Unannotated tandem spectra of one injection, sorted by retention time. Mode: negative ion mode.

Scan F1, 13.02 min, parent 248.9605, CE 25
112.9843 100

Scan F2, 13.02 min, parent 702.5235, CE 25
80.9154 100
78.9167 10
460.5134 3
544.5079 3
630.7894 3
148.9465 2
204.1700 2
104.0701 2
301.7327 2

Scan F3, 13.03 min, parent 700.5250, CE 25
78.9174 100
281.2489 5
230.1161 3
641.5639 3
83.0125 2
133.8600 2
107.8846 2

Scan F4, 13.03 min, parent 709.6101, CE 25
87.0069 100
538.9131 67
587.5103 66
628.1216 59
255.0605 53
246.0060 53

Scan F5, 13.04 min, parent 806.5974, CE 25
158.9746 100
115.9195 90
100.9322 42
361.1756 6
159.1774 6
523.5811 6
359.0623 5

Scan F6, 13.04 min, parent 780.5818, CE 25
115.9195 100
158.9746 88
100.9322 41
99.9241 3
547.3823 2
132.9220 2
338.2729 2
304.7839 2

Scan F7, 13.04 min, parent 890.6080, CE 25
78.9174 100
856.3494 2
439.7146 1
220.7741 1
182.2153 1

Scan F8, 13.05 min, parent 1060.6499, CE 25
112.9843 100
580.6967 10
580.6188 9
180.9727 9
278.9219 7
320.8529 6
132.9648 6
679.7495 6
493.0042 6
808.8649 6

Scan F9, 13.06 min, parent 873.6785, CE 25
152.9948 100
368.3620 82
281.2490 68
367.3586 68
786.6063 62
78.9569 49
853.7236 48
752.7423 48
599.7563 46
596.4128 46

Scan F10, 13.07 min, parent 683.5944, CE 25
475.9768 100
559.3652 77
660.1707 76
505.3119 70
624.3334 66
384.3571 66
350.0282 65
376.3557 65
138.8513 60
223.0623 60

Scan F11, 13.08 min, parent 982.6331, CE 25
102.9555 100
112.9842 11
170.9440 7
293.0210 5
595.4904 4
551.0322 4
531.8351 4
249.8382 3
190.9938 3

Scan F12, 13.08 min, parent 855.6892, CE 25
589.2418 100
153.8186 98
195.1040 89
675.5490 86
517.0955 85
457.3462 77
566.5161 76

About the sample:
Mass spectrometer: Thermo Q Exactive Orbitrap
This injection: run type: pooled QC; method: negative ion mode; material: Renal cancer cells (RCC4); chromatography: Reversed phase; ACQUITY UPLC CSH C18 (150 x 2.1mm,1.7um); sample source: Renal cancer cells (RCC4) Factor Value[Ion
Study: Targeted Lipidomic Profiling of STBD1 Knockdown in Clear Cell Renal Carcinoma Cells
